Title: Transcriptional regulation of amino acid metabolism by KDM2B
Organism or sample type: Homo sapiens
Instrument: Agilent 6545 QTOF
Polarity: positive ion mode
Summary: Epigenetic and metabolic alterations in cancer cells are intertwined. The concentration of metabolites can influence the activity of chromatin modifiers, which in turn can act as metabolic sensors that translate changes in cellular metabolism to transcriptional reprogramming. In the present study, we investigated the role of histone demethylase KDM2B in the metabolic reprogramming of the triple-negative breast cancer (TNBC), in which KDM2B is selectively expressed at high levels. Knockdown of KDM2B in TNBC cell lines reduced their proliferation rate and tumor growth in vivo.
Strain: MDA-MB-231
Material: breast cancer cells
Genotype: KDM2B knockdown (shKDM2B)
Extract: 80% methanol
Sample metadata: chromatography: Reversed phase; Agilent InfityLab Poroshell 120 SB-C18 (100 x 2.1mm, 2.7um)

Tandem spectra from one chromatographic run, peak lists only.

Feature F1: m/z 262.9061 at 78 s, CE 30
82.9456 (54), 90.0557 (49), 132.0773 (999), 142.9486 (186), 164.9299 (915), 244.8945 (51)

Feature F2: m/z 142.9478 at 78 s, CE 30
56.7764 (108), 71.7417 (253), 102.4701 (140), 124.9377 (999), 131.2107 (128), 132.5958 (126)

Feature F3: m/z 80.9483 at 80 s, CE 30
53.0394 (25), 65.9941 (20), 80.9483 (999)

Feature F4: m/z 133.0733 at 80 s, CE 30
87.0559 (44), 90.0556 (999), 91.0593 (64)

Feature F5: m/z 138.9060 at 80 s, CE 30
80.9485 (999), 85.8740 (137), 122.0598 (223)

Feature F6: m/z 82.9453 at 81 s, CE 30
55.0552 (108), 56.0503 (89), 60.0924 (11), 82.9456 (999)

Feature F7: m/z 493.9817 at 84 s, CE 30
124.9377 (135), 142.9488 (147), 164.9301 (173), 180.0260 (35), 226.8846 (54), 238.9705 (33), 244.8946 (152), 256.9812 (43), 358.9289 (56), 374.0230 (999), 375.0267 (76), 392.0331 (466), 393.0362 (34), 475.9721 (58), 493.9794 (37)

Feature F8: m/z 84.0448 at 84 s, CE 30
55.0551 (10), 56.0503 (220), 57.0345 (8), 84.0454 (999)

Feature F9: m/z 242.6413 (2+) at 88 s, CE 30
58.0658 (66), 84.0813 (255), 88.0403 (944), 116.0344 (179), 134.0455 (564), 153.6127 (533), 154.1141 (95), 176.1227 (138), 185.1284 (782), 185.6312 (133), 197.6436 (222), 233.6374 (173), 234.1283 (236), 240.1699 (403), 242.6422 (999), 306.2158 (410), 307.2196 (76), 334.2143 (296), 351.2386 (444), 352.2393 (70), 369.2469 (468), 370.2526 (98)

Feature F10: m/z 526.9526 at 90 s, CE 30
136.0623 (999), 302.8790 (98), 357.9188 (32), 366.9162 (52), 367.9242 (83), 384.9247 (111), 395.9186 (66)

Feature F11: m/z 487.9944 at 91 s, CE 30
124.9377 (48), 142.9487 (54), 152.0379 (94), 174.0397 (34), 179.0491 (49), 204.9025 (41), 222.9151 (999), 233.0583 (42), 238.9706 (34), 308.0895 (30), 318.9338 (100), 336.9431 (117)

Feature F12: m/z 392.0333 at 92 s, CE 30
124.9376 (999), 142.9486 (69), 256.9808 (59), 290.0852 (189), 374.0230 (252), 392.0332 (209)

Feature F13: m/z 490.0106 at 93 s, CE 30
124.9376 (658), 136.0610 (41), 142.9487 (47), 158.0438 (39), 222.9145 (69), 256.9812 (83), 290.0856 (176), 374.0239 (510), 375.0269 (31), 392.0341 (999), 393.0364 (58)

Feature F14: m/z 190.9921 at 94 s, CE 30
57.0710 (81), 59.0499 (33), 62.9828 (45), 86.9904 (40), 88.0403 (191), 93.0368 (69), 100.0221 (91), 105.0012 (81), 127.0953 (41), 130.0494 (32), 131.0543 (60), 135.0837 (54), 146.0272 (999), 159.9454 (30), 163.9782 (31), 175.0063 (31), 177.9570 (84), 190.9933 (125)

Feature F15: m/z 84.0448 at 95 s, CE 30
55.0552 (8), 56.0503 (213), 57.0346 (12), 84.0454 (999)

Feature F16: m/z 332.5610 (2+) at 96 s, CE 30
97.0290 (137), 123.0557 (999), 124.0588 (55), 136.0624 (787), 137.0669 (33), 232.0841 (45), 348.0708 (116), 428.0356 (65)

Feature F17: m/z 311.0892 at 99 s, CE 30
60.9915 (51), 76.0224 (406), 77.0254 (61), 78.0180 (999), 84.0454 (233), 118.0130 (106), 130.0498 (275), 131.0529 (52), 144.0277 (61), 146.0073 (164), 162.0224 (159), 163.0249 (79), 164.0175 (804), 165.0206 (97), 172.0211 (54), 179.0479 (96), 180.0524 (52), 181.0425 (474), 182.0478 (69), 217.0422 (44), 235.0532 (192), 247.0538 (61)

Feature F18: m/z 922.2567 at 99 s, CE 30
76.0223 (76), 162.0218 (149), 179.0493 (786), 233.0594 (199), 308.0894 (999), 309.0919 (67)

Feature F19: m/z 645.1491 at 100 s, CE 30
76.0225 (216), 88.0222 (37), 130.0497 (79), 162.0218 (330), 179.0493 (999), 180.0509 (34), 191.0482 (111), 233.0595 (294), 243.0838 (87), 245.0585 (48), 263.0331 (101), 308.0897 (458), 338.0666 (121)

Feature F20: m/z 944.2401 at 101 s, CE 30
179.0495 (31), 201.0310 (40), 330.0751 (999), 331.0779 (61), 352.0574 (46)

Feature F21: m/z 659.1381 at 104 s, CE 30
136.0623 (96), 223.0129 (307), 301.0427 (48), 330.0756 (59), 334.0471 (51), 335.0266 (133), 352.0575 (999), 353.0569 (61)

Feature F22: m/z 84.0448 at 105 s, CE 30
55.0552 (8), 56.0503 (196), 57.0341 (8), 84.0454 (999)

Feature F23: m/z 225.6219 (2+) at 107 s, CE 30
56.0503 (571), 61.0113 (189), 72.0818 (91), 74.0608 (154), 81.0707 (79), 84.0813 (559), 85.0653 (71), 104.0536 (999), 129.1025 (378), 130.0860 (344), 145.0978 (212), 147.1127 (685), 151.0979 (137), 157.0124 (76), 160.0796 (86), 173.0920 (94), 175.0238 (111), 218.1508 (304), 231.0780 (79), 302.1154 (85), 319.2011 (199), 320.2012 (60)

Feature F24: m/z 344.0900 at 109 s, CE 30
72.0818 (8), 99.0668 (6), 188.9248 (7), 197.0388 (8), 225.0709 (7), 228.9572 (7), 259.1558 (7), 269.0578 (95), 280.0758 (13), 298.0871 (13), 326.0794 (194), 327.0813 (14), 344.0884 (999)

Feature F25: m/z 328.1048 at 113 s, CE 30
69.0342 (40), 98.9845 (854), 134.0602 (32), 136.0760 (33), 149.0266 (114), 152.0337 (123), 164.0715 (84), 166.0526 (147), 174.9931 (58), 180.0645 (346), 181.0682 (36), 182.0451 (65), 184.0961 (52), 192.0667 (40), 210.0753 (648), 211.0786 (33), 226.0528 (131), 228.0849 (267), 244.0642 (999), 245.0693 (56), 274.0728 (113), 292.0832 (166)

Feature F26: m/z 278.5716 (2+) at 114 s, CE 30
57.0705 (73), 76.0401 (170), 84.0448 (999), 122.0266 (80), 130.0495 (831), 149.0232 (476), 177.0328 (230), 181.0983 (85), 186.0229 (57), 223.0762 (81), 231.0449 (217), 235.0190 (155), 239.0442 (52), 244.3214 (48), 247.0571 (68), 251.0683 (168), 261.1856 (64), 282.0332 (71), 298.0536 (214), 323.6083 (49), 364.0659 (51), 542.9043 (51)

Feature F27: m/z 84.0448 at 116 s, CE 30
56.0503 (300), 84.0448 (999)

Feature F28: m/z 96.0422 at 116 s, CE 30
55.0552 (72), 64.0432 (59), 67.0551 (299), 68.0504 (185), 72.0029 (67), 96.0450 (999)

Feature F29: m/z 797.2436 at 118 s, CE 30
70.0234 (41), 136.0625 (34), 152.0322 (999), 281.0742 (140)

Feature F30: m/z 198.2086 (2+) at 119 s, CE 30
57.0709 (50), 58.0659 (973), 69.0707 (64), 70.6202 (47), 72.0452 (38), 74.0971 (348), 81.0707 (73), 83.0862 (49), 95.0863 (57), 100.0760 (106), 111.1177 (44), 121.1024 (42), 126.1288 (36), 140.1438 (999), 141.1455 (50), 143.1548 (71), 145.0497 (41), 163.1485 (40), 198.2082 (178), 256.2753 (714), 257.2785 (110), 282.2894 (127)

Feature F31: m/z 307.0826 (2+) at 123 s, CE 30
76.0400 (266), 84.0454 (994), 85.0480 (36), 102.0550 (42), 130.0494 (999), 131.0454 (69), 140.0165 (70), 142.0499 (56), 162.0216 (90), 177.0326 (336), 179.0491 (247), 199.0713 (57), 209.0055 (82), 211.0202 (90), 215.5397 (34), 224.0524 (35), 231.0444 (409), 233.0598 (69), 235.0222 (207), 243.0440 (129), 257.0749 (113), 355.0719 (162)

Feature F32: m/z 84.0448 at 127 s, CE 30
55.0552 (13), 56.0503 (198), 84.0454 (999)

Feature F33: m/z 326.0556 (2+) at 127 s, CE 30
76.0400 (204), 84.0447 (454), 98.9845 (999), 130.0496 (471), 174.9930 (290), 181.0613 (319), 211.0728 (154), 230.0189 (105), 233.0264 (196), 239.0236 (231), 257.0746 (572), 261.5348 (290), 272.0291 (152), 275.0368 (133), 294.5413 (235), 303.5449 (119), 312.0512 (251), 344.0224 (545), 346.0398 (178), 362.0347 (239), 378.0067 (305), 396.0169 (105)

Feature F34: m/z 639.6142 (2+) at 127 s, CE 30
130.0495 (136), 152.0572 (86), 177.0323 (294), 209.0056 (120), 211.0201 (234), 231.0441 (732), 235.0224 (176), 273.9714 (117), 288.0664 (191), 289.0214 (219), 299.9851 (103), 308.0894 (78), 317.0122 (288), 355.0714 (999), 356.0763 (110), 361.0026 (204), 362.0059 (132), 409.0834 (288), 484.1127 (184), 538.1249 (145), 595.1554 (78), 613.1670 (87)

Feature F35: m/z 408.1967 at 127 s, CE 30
86.0969 (999), 199.0717 (34), 219.1345 (272), 231.0443 (274), 381.8255 (34)

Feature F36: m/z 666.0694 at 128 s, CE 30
179.0494 (201), 214.0056 (209), 228.0005 (286), 229.9819 (364), 231.0442 (788), 255.0311 (250), 271.0054 (285), 271.9908 (202), 273.9715 (525), 283.0241 (248), 284.0338 (249), 286.9804 (187), 288.0667 (999), 289.0194 (805), 299.9851 (223), 317.0135 (198), 318.9495 (320), 343.9976 (195), 359.9934 (504), 361.0085 (187), 362.0114 (653), 393.9842 (203)

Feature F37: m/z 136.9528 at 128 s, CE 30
91.0544 (999), 93.0546 (388), 118.9425 (689), 133.9411 (431)

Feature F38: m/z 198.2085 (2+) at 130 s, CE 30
58.0660 (953), 69.0707 (37), 74.0971 (279), 81.0707 (57), 83.0862 (42), 85.0289 (41), 95.0863 (43), 100.0760 (89), 107.0859 (43), 121.1011 (46), 140.1441 (999), 141.1471 (66), 143.1548 (75), 161.6645 (44), 163.1485 (44), 198.2087 (208), 256.2755 (800), 257.2777 (117), 282.2890 (149), 283.2952 (33)

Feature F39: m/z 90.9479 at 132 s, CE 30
55.9350 (73), 60.0456 (67), 70.0662 (120), 72.0818 (999), 72.9380 (221), 73.0846 (47), 85.1078 (42)

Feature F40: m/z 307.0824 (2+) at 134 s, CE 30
76.0400 (228), 84.0454 (906), 85.0482 (32), 102.0552 (36), 130.0508 (999), 131.0450 (70), 140.0162 (49), 142.0497 (47), 162.0215 (137), 177.0324 (295), 179.0490 (277), 199.0708 (60), 209.0054 (99), 211.0196 (89), 231.0443 (340), 233.0594 (74), 235.0219 (202), 243.0440 (123), 245.0583 (38), 257.0750 (107), 267.0516 (34), 355.0709 (150)

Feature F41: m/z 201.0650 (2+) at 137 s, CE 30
56.0504 (338), 74.0246 (290), 102.0553 (96), 136.0625 (999), 137.0673 (41), 165.0546 (30), 192.5524 (150), 300.0737 (98), 310.0942 (36)

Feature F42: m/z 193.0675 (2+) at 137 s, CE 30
56.0503 (449), 61.0117 (40), 88.0222 (209), 89.9406 (60), 107.9510 (43), 136.0624 (999), 137.0657 (43), 146.0270 (49), 164.0572 (35), 170.0651 (861), 170.5670 (160), 236.0789 (40), 284.0793 (179)

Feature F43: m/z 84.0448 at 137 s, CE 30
55.0552 (9), 56.0503 (190), 84.0454 (999)

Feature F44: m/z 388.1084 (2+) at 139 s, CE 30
69.0342 (137), 74.0064 (251), 76.0400 (261), 81.0341 (91), 84.0447 (427), 97.0292 (96), 127.0390 (189), 130.0495 (999), 134.0279 (147), 136.0623 (713), 137.0658 (101), 140.0166 (89), 177.0328 (430), 208.0601 (154), 231.0444 (240), 235.0225 (96), 238.0725 (81), 243.0440 (224), 355.0730 (207), 386.1019 (216), 421.0816 (98), 434.1198 (125)

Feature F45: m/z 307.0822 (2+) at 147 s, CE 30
55.6469 (78), 64.9749 (66), 70.4730 (209), 76.0225 (262), 84.0448 (905), 94.3954 (65), 130.0495 (999), 162.0221 (367), 177.0330 (317), 179.0498 (567), 199.0717 (87), 211.0204 (81), 231.0449 (310), 233.0596 (174), 235.0190 (187), 243.0443 (118), 245.0584 (69), 257.0751 (129), 290.0574 (68), 291.2370 (64), 355.0716 (157), 454.6270 (84)

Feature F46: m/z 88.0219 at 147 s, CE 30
69.0706 (41), 70.0657 (999), 72.9987 (92)

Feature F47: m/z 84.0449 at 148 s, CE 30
55.0552 (10), 56.0503 (188), 84.0454 (999)

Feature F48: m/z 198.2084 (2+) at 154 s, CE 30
57.0709 (56), 58.0659 (981), 69.0707 (50), 69.7712 (130), 74.0970 (392), 81.0707 (99), 83.0862 (102), 85.0289 (66), 93.0699 (39), 95.0863 (77), 100.0760 (123), 111.1166 (44), 121.1024 (45), 140.1440 (999), 141.1471 (114), 143.1548 (95), 163.1485 (87), 176.5824 (41), 198.2078 (164), 256.2754 (824), 257.2790 (166), 282.2894 (125)

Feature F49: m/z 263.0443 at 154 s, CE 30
86.0970 (999), 132.1019 (907), 158.0267 (59), 173.9482 (103)

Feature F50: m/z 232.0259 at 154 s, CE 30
69.0707 (36), 72.9379 (33), 86.0970 (999), 158.0268 (48), 174.1269 (30), 186.0229 (33), 188.0361 (116), 204.0310 (72), 232.0269 (110)

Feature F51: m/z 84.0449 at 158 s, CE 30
55.0553 (12), 56.0503 (192), 84.0455 (999)

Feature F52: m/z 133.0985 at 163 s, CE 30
78.0670 (33), 86.0971 (999), 87.1004 (145)

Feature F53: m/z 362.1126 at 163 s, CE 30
86.0971 (282), 132.1019 (124), 155.0035 (94), 158.0264 (139), 173.0121 (57), 176.0362 (70), 187.0523 (85), 188.0364 (84), 191.0233 (64), 212.0360 (237), 226.1117 (761), 227.1151 (63), 230.0454 (123), 232.0269 (999), 233.0293 (71), 250.0355 (136), 258.1028 (217), 271.1081 (84), 289.1226 (160), 299.1049 (89), 316.1160 (106), 317.1149 (386)

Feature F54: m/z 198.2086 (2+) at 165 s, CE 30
57.0709 (38), 58.0660 (953), 69.0707 (46), 70.6129 (53), 72.0452 (46), 74.0972 (240), 81.0707 (42), 83.0862 (71), 95.0863 (90), 100.0760 (64), 121.1011 (64), 135.1176 (40), 138.0668 (280), 140.1441 (999), 141.1471 (66), 143.1532 (79), 163.1485 (70), 180.0763 (190), 198.2084 (170), 256.2755 (784), 257.2785 (86), 282.2894 (105)

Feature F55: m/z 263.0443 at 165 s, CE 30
71.9299 (35), 72.9379 (38), 86.0970 (999), 132.1019 (953), 158.0268 (79), 176.0361 (71)

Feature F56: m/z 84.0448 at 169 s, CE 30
55.0551 (16), 56.0503 (194), 71.9525 (7), 84.0455 (999)

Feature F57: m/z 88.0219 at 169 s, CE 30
56.0502 (44), 69.0706 (45), 70.0662 (999), 72.9987 (82)

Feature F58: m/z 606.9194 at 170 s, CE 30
97.0292 (37), 136.0624 (999), 164.0577 (183), 231.0747 (31), 312.0509 (39), 330.8444 (33), 407.8460 (50), 446.8854 (99), 464.8933 (83), 560.9212 (63)

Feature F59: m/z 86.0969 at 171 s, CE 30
57.0582 (113), 58.0660 (146), 69.0708 (999), 71.9745 (179)

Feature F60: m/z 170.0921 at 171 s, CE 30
72.0452 (416), 83.0861 (98), 89.0716 (999), 92.0496 (149), 93.0576 (136), 110.0719 (109), 152.0819 (738), 157.0176 (75)
